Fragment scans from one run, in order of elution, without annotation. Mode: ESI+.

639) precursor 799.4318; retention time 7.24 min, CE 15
748.034 (8535)
719.057 (4487)
718.962 (3804)
717.730 (4487)
701.508 (10000)
670.001 (5513)
657.014 (3660)
648.776 (9512)
569.329 (5757)
184.073 (3660)

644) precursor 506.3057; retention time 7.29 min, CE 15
506.306 (10000)
208.021 (347)
151.905 (661)
102.083 (757)
75.898 (428)
73.001 (418)
67.930 (380)
66.986 (317)
65.981 (299)
52.054 (818)

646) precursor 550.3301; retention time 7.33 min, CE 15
550.331 (10000)
547.240 (198)
540.579 (114)
523.275 (84)
486.097 (84)
412.039 (86)
379.142 (81)
363.069 (89)
230.108 (130)
89.060 (119)

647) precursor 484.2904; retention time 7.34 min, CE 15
484.293 (10000)
417.259 (227)
383.876 (127)
378.146 (171)
368.092 (123)
363.129 (155)
188.008 (163)
185.135 (115)
170.156 (151)
155.084 (147)

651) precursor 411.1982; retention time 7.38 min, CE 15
411.196 (10000)
382.159 (2352)
367.735 (1725)
355.138 (1987)
351.369 (1830)
290.915 (3398)
256.175 (1882)
211.128 (1935)
197.971 (1777)
197.078 (1777)

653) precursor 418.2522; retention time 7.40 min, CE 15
418.248 (510)
362.706 (1454)
295.805 (420)
249.729 (10000)
247.083 (495)
241.193 (450)
201.050 (525)
145.053 (435)
121.028 (630)
111.042 (2234)

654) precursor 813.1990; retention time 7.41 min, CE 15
800.699 (6772)
767.690 (6980)
704.236 (8336)
682.326 (6564)
610.306 (10000)
581.246 (6356)
433.724 (7292)
308.676 (7712)
280.150 (8128)
198.088 (8336)

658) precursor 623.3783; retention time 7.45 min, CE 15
623.379 (10000)
594.355 (201)
579.023 (81)
569.128 (76)
548.181 (76)
542.588 (120)
523.247 (97)
184.078 (89)
120.920 (390)
56.963 (87)

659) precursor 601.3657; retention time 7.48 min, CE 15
601.364 (10000)
589.967 (113)
586.539 (69)
554.124 (101)
541.708 (66)
512.317 (74)
502.671 (84)
417.266 (120)
157.016 (69)
114.066 (74)

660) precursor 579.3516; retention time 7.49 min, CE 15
579.355 (10000)
560.004 (72)
551.578 (73)
547.289 (69)
546.181 (79)
530.097 (111)
513.307 (69)
509.182 (67)
431.404 (70)
164.026 (67)

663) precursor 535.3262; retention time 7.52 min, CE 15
535.327 (10000)
521.960 (113)
518.324 (119)
468.900 (102)
373.972 (100)
269.800 (89)
215.169 (106)
176.015 (93)
140.163 (137)
86.096 (115)

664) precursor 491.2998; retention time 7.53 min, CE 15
491.300 (10000)
476.178 (140)
462.209 (172)
457.724 (97)
452.754 (259)
367.246 (115)
343.147 (103)
300.233 (125)
239.087 (165)
193.053 (125)

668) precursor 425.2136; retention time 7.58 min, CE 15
425.214 (10000)
297.166 (110)
279.155 (116)
257.299 (100)
173.206 (141)
110.984 (189)
82.936 (264)
68.960 (109)
51.927 (107)
50.913 (114)

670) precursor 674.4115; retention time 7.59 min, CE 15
674.414 (10000)
668.989 (114)
663.829 (110)
658.717 (119)
644.105 (150)
630.379 (103)
598.024 (152)
580.551 (117)
566.065 (186)
420.921 (117)

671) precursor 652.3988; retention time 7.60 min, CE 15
652.399 (10000)
629.367 (192)
586.365 (100)
535.339 (94)
440.307 (70)
390.685 (99)
318.339 (70)
205.140 (89)
120.079 (110)
65.052 (77)

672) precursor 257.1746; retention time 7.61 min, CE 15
242.075 (10000)
230.053 (876)
197.130 (819)
177.910 (989)
174.864 (2484)
171.856 (904)
119.091 (1554)
119.000 (1412)
117.068 (819)
74.938 (774)

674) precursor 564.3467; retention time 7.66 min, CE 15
564.347 (10000)
333.765 (173)
299.330 (213)
265.955 (174)
138.048 (164)
77.886 (238)
73.943 (174)
73.018 (161)
59.922 (228)
51.070 (167)

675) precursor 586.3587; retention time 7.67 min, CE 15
586.361 (10000)
565.350 (273)
565.017 (282)
564.674 (115)
520.320 (115)
508.163 (112)
443.690 (160)
430.653 (110)
420.074 (126)
90.977 (147)

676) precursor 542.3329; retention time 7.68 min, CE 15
542.334 (10000)
533.807 (89)
527.619 (97)
520.640 (91)
499.914 (138)
484.777 (102)
480.459 (113)
421.242 (93)
360.665 (143)
231.159 (122)

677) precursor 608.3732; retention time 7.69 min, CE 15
608.372 (10000)
605.716 (218)
597.118 (129)
527.829 (146)
499.688 (138)
466.719 (115)
385.090 (161)
309.168 (413)
101.061 (115)
87.046 (169)

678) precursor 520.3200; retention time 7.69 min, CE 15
520.320 (10000)
517.216 (228)
443.725 (173)
443.704 (171)
442.108 (140)
432.256 (140)
362.281 (251)
177.112 (135)
152.059 (145)
95.086 (160)

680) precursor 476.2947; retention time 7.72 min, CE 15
476.294 (10000)
368.348 (602)
217.057 (1238)
135.936 (642)
125.043 (1338)
69.042 (649)
64.961 (1104)
57.019 (983)
53.021 (782)
50.056 (2053)

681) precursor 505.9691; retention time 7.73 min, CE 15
505.970 (10000)
478.359 (471)
476.282 (445)
469.788 (599)
455.247 (488)
448.301 (436)
420.895 (984)
361.193 (428)
215.038 (1112)
146.180 (453)

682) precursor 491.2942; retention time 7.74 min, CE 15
491.293 (10000)
448.016 (483)
426.712 (431)
375.809 (334)
370.887 (360)
325.056 (343)
301.029 (343)
235.058 (413)
221.876 (518)
111.889 (352)

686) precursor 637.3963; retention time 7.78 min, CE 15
637.396 (10000)
176.819 (153)
166.212 (376)
161.959 (367)
152.835 (153)
123.073 (259)
122.908 (162)
107.103 (184)
92.893 (179)
76.913 (198)

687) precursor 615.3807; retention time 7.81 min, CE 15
615.381 (10000)
598.688 (85)
590.237 (104)
558.169 (491)
558.150 (123)
557.163 (662)
555.178 (77)
499.151 (150)
498.149 (634)
483.129 (107)

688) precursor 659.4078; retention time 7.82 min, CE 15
659.405 (10000)
630.863 (303)
624.631 (235)
618.164 (170)
617.191 (166)
594.665 (140)
587.845 (196)
560.985 (170)
558.170 (170)
504.309 (215)

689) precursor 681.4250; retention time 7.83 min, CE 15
681.434 (10000)
662.069 (1684)
643.903 (899)
641.372 (734)
638.859 (620)
634.954 (747)
590.209 (760)
495.522 (810)
447.150 (962)
84.079 (620)

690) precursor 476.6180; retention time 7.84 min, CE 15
435.260 (6948)
433.240 (5585)
328.150 (7116)
258.112 (5082)
239.120 (10000)
191.038 (4743)
185.002 (5763)
167.988 (7284)
109.076 (9319)
89.059 (5163)

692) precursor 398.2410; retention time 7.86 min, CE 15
398.241 (10000)

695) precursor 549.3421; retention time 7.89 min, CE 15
549.344 (10000)
530.218 (156)
522.029 (239)
503.234 (227)
378.199 (214)
376.992 (262)
320.144 (217)
293.861 (198)
168.058 (147)
147.169 (936)

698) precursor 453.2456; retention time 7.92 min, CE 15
453.246 (10000)
440.229 (116)
390.948 (103)
192.962 (125)
105.852 (86)
101.958 (169)
91.092 (167)
84.891 (161)
79.926 (118)
72.050 (100)

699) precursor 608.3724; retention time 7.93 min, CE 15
608.373 (10000)
589.025 (146)
588.689 (357)
554.649 (88)
502.932 (91)
467.312 (71)
429.076 (82)
366.924 (151)
161.835 (67)
132.177 (82)

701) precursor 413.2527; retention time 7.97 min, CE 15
396.288 (8837)
327.788 (6742)
279.088 (6742)
270.034 (8373)
263.232 (10000)
233.124 (7909)
189.138 (6510)
189.009 (6974)
146.107 (8137)
86.937 (5814)

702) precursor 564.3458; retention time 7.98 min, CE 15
564.347 (10000)
550.315 (75)
547.513 (126)
544.655 (79)
544.634 (83)
525.968 (97)
516.604 (73)
498.309 (75)
487.302 (92)
89.062 (74)

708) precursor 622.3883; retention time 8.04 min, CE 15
622.388 (10000)
619.716 (242)
618.737 (456)
614.690 (452)
607.599 (317)
595.565 (242)
529.695 (278)
477.289 (230)
219.019 (333)
89.060 (286)

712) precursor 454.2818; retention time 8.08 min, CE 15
454.283 (10000)
413.260 (68)
403.241 (85)
374.689 (71)
355.750 (91)
343.770 (95)
327.220 (108)
154.052 (71)
142.924 (86)
87.045 (83)

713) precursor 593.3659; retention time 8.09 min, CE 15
593.367 (10000)
52.916 (148)

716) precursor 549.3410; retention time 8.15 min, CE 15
549.342 (10000)
66.960 (56)

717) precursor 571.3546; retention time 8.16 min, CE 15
571.820 (64)
571.575 (66)
571.355 (10000)
570.344 (67)

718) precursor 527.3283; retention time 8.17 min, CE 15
527.463 (63)
527.329 (10000)
526.651 (51)

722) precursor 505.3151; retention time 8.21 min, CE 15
505.315 (10000)
307.619 (121)
59.571 (114)

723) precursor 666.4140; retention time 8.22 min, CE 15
666.739 (451)
666.725 (92)
666.450 (561)
666.414 (10000)
665.442 (1361)

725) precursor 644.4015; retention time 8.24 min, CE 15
644.402 (10000)

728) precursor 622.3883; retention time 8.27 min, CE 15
622.712 (743)
622.455 (51)
622.424 (239)
622.388 (10000)
621.416 (572)

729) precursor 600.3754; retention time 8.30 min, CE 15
600.376 (10000)
578.687 (74)

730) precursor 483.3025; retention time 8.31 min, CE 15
483.302 (10000)
474.449 (54)
471.719 (112)
427.981 (59)
416.173 (55)
400.055 (69)
396.691 (54)
365.722 (52)
309.720 (69)
89.061 (66)

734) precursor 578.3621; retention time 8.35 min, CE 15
578.686 (1593)
578.396 (237)
578.363 (10000)
577.390 (482)

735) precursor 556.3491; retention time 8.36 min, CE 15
556.349 (10000)
534.997 (69)

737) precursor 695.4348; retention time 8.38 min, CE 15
695.764 (499)
695.435 (10000)

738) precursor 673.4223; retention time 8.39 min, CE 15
673.469 (60)
673.422 (10000)
673.385 (61)
672.410 (80)
672.082 (54)

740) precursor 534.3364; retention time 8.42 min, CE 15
534.660 (2534)
534.372 (111)
534.336 (10000)
533.364 (137)

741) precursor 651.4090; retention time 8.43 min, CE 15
651.737 (502)
651.409 (10000)

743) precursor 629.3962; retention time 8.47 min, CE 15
629.396 (10000)
628.386 (60)

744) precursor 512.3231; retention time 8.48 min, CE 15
512.324 (10000)
490.969 (74)
457.231 (81)

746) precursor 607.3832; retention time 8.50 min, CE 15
607.723 (61)
607.707 (140)
607.383 (10000)

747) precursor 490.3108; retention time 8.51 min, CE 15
490.311 (10000)
184.074 (122)

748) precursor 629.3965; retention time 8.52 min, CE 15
629.396 (10000)
628.386 (100)

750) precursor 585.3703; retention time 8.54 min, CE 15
585.370 (10000)
584.367 (54)

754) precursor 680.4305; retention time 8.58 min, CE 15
680.756 (348)
680.466 (219)
680.430 (10000)
679.460 (492)
679.422 (56)

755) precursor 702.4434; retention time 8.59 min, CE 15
702.907 (53)
702.485 (70)
702.443 (10000)
702.023 (56)
701.423 (69)

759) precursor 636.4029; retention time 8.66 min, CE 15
636.726 (363)
636.442 (70)
636.403 (10000)
635.432 (210)

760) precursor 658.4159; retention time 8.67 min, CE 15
658.416 (10000)
657.800 (52)
657.408 (71)

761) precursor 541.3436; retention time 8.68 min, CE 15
541.344 (10000)
483.245 (57)
184.073 (219)
104.108 (86)

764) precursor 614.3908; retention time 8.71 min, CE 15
614.391 (10000)

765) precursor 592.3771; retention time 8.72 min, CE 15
592.703 (129)
592.414 (53)
592.377 (10000)
591.405 (127)

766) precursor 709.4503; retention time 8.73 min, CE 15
709.774 (123)
709.451 (10000)
708.951 (51)

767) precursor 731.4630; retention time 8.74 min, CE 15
731.463 (10000)
89.060 (60)

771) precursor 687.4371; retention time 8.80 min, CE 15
687.438 (10000)
686.924 (57)
686.419 (91)
686.094 (138)

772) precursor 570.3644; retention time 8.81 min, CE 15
570.365 (10000)

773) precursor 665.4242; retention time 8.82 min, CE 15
665.655 (56)
665.425 (10000)

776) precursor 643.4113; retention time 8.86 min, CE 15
643.411 (10000)
641.733 (57)

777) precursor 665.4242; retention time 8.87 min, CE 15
665.425 (10000)
641.740 (64)

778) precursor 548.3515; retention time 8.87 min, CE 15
548.675 (1266)
548.593 (60)
548.409 (56)
548.352 (10000)

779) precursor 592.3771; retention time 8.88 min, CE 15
592.377 (10000)
585.953 (88)
496.231 (98)
492.786 (87)
433.252 (91)
425.272 (111)
403.907 (135)
204.992 (88)
184.071 (119)
89.061 (117)

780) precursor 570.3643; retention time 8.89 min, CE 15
570.363 (10000)
549.352 (135)
539.966 (77)
491.663 (64)
227.122 (68)
199.095 (54)
104.106 (69)

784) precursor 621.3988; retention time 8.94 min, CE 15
621.398 (10000)

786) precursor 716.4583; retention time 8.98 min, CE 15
716.854 (57)
716.458 (10000)
716.247 (62)
716.236 (64)
716.106 (84)
715.450 (191)
715.110 (65)

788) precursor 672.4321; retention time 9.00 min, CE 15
672.432 (10000)

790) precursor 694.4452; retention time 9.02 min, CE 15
694.768 (378)
694.446 (10000)
693.447 (131)
693.419 (59)

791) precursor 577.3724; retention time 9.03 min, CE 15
577.420 (70)
577.373 (10000)

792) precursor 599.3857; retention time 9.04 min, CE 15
599.386 (10000)
597.723 (59)
589.001 (65)
435.312 (74)

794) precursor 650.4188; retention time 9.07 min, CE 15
650.740 (152)
650.419 (10000)
650.070 (146)

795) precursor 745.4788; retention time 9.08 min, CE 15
745.479 (10000)
735.557 (60)

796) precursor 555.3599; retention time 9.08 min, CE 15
555.360 (10000)
534.328 (50)

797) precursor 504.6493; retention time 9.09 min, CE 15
504.654 (10000)
498.448 (305)
474.666 (280)
445.282 (491)
445.268 (2100)
377.211 (260)
287.147 (345)
273.164 (300)
263.770 (260)
112.019 (290)

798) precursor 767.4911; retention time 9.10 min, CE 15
767.492 (10000)
759.878 (83)
751.349 (71)
750.506 (68)
749.940 (71)
735.623 (109)
720.565 (78)
666.006 (75)
605.570 (67)
89.059 (67)

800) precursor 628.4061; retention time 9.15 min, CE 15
628.406 (10000)
89.060 (53)

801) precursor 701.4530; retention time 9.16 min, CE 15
701.453 (10000)
184.075 (66)

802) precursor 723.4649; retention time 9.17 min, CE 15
723.465 (10000)
694.688 (50)
643.520 (61)
545.002 (52)
89.060 (107)

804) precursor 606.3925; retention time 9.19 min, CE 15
606.713 (169)
606.393 (10000)

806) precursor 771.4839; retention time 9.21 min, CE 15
771.484 (10000)
685.374 (193)

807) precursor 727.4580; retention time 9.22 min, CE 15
727.458 (10000)
641.349 (204)

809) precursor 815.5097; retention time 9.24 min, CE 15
815.510 (10000)
812.316 (160)
811.506 (175)
804.308 (218)
797.897 (182)
772.985 (259)
755.800 (232)
690.893 (152)
133.087 (204)
89.061 (207)

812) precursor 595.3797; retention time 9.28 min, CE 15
595.380 (10000)
510.274 (88)
509.271 (324)
331.173 (88)
243.121 (78)

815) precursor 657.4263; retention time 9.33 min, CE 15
657.427 (10000)
650.681 (73)
647.681 (78)
636.391 (61)
632.957 (55)
631.890 (63)
586.863 (62)
578.047 (54)
505.297 (58)
89.061 (106)

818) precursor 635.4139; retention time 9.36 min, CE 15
635.414 (10000)
627.099 (72)
625.383 (84)
624.550 (94)
624.200 (84)
621.628 (95)
603.621 (75)
598.198 (76)
247.205 (66)
89.061 (89)

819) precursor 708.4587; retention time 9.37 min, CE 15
708.460 (10000)
706.830 (85)
699.880 (89)
698.250 (71)
695.997 (71)
691.182 (102)
688.431 (126)
682.526 (73)
101.060 (71)
89.061 (139)

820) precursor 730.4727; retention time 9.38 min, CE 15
730.474 (10000)
719.940 (147)
719.778 (153)
707.431 (159)
703.752 (207)
701.435 (146)
666.712 (140)
431.256 (161)
133.086 (267)
89.061 (331)

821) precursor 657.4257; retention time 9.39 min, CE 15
657.425 (10000)
650.965 (224)
645.602 (199)
640.884 (195)
635.006 (226)
632.055 (184)
592.534 (247)
588.042 (304)
133.085 (199)
89.060 (359)

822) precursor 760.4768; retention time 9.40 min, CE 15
760.471 (7474)
747.858 (704)
739.954 (914)
724.445 (781)
632.561 (808)
491.272 (668)
184.073 (10000)
133.088 (1010)
89.059 (1056)
86.096 (650)

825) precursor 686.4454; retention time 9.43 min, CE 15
686.447 (10000)
681.395 (125)
679.532 (115)
669.167 (119)
666.565 (112)
660.407 (119)
658.621 (139)
656.730 (117)
651.385 (126)
89.060 (221)

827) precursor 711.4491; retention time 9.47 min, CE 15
711.441 (10000)
709.934 (1083)
700.829 (999)
694.935 (1351)
693.796 (840)
690.269 (949)
662.975 (723)
621.383 (858)
133.086 (1034)
89.060 (1495)

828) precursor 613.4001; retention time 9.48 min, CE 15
613.400 (10000)
609.373 (166)
603.618 (174)
603.206 (156)
602.862 (150)
601.566 (160)
487.276 (202)
476.272 (153)
440.267 (193)
89.060 (370)

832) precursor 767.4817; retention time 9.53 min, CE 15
767.492 (3818)
767.478 (10000)
756.678 (582)
756.454 (907)
753.466 (562)
749.720 (544)
745.835 (467)
650.406 (485)
177.115 (487)
89.060 (501)

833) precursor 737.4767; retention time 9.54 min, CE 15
737.481 (10000)
729.445 (262)
727.585 (280)
726.957 (223)
725.432 (290)
724.654 (243)
724.440 (192)
669.214 (224)
133.086 (302)
89.060 (442)

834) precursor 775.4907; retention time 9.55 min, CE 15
775.496 (5373)
775.480 (10000)
756.461 (743)
749.140 (651)
748.134 (636)
526.991 (761)
455.217 (633)
431.261 (685)
133.086 (636)
89.060 (1706)

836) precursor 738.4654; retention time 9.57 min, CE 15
738.469 (10000)
736.782 (360)
727.040 (399)
726.438 (330)
724.249 (326)
709.441 (555)
213.109 (361)
145.123 (345)
133.089 (353)
89.060 (541)

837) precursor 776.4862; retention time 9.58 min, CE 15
776.479 (10000)
774.974 (1538)
767.840 (983)
766.304 (1170)
765.070 (1377)
751.048 (868)
739.484 (963)
665.408 (992)
490.288 (919)
89.061 (1548)

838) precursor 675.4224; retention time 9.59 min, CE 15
675.416 (10000)
663.000 (891)
660.903 (816)
658.158 (747)
651.395 (1636)
649.189 (750)
648.418 (770)
640.672 (739)
133.086 (720)
89.060 (1792)

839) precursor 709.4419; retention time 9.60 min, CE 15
709.442 (10000)
707.941 (493)
707.828 (367)
707.772 (590)
707.598 (430)
700.765 (356)
695.431 (511)
672.266 (446)
489.318 (342)
89.060 (598)

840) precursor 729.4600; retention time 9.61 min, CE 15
729.461 (10000)
727.959 (2560)
727.698 (2026)
727.458 (2051)
723.455 (3929)
719.777 (2056)
714.007 (2585)
705.431 (2097)
621.388 (2135)
89.060 (3023)

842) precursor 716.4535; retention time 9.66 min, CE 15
707.443 (4897)
704.038 (3995)
703.839 (4966)
703.439 (4090)
695.417 (4775)
693.264 (4219)
693.103 (4147)
683.225 (4844)
133.087 (5796)
89.060 (10000)

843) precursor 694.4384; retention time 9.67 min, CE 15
694.444 (10000)
692.918 (851)
685.428 (1056)
685.409 (815)
683.421 (1203)
683.258 (844)
677.169 (980)
676.419 (897)
133.085 (1110)
89.060 (1975)

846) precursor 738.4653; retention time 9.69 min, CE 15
738.463 (10000)
729.765 (804)
727.440 (1771)
727.284 (871)
726.756 (772)
726.440 (770)
724.259 (990)
718.158 (1324)
133.085 (1000)
89.060 (1702)

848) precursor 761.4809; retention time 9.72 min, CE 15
759.464 (2691)
750.868 (1910)
744.659 (1772)
741.654 (2092)
735.702 (1919)
734.134 (1998)
550.003 (1707)
519.304 (1698)
184.074 (10000)
89.060 (1684)

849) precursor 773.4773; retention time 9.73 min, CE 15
773.481 (10000)
771.725 (1628)
763.302 (1040)
762.480 (1260)
759.476 (1467)
754.460 (998)
748.808 (1010)
739.457 (2031)
549.325 (1027)
89.061 (963)

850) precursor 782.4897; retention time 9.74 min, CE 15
782.489 (6118)
775.494 (355)
773.143 (388)
771.080 (484)
750.669 (471)
185.077 (782)
184.074 (10000)
133.088 (439)
125.001 (450)
86.097 (1018)

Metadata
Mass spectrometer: Waters SYNAPT G2-S
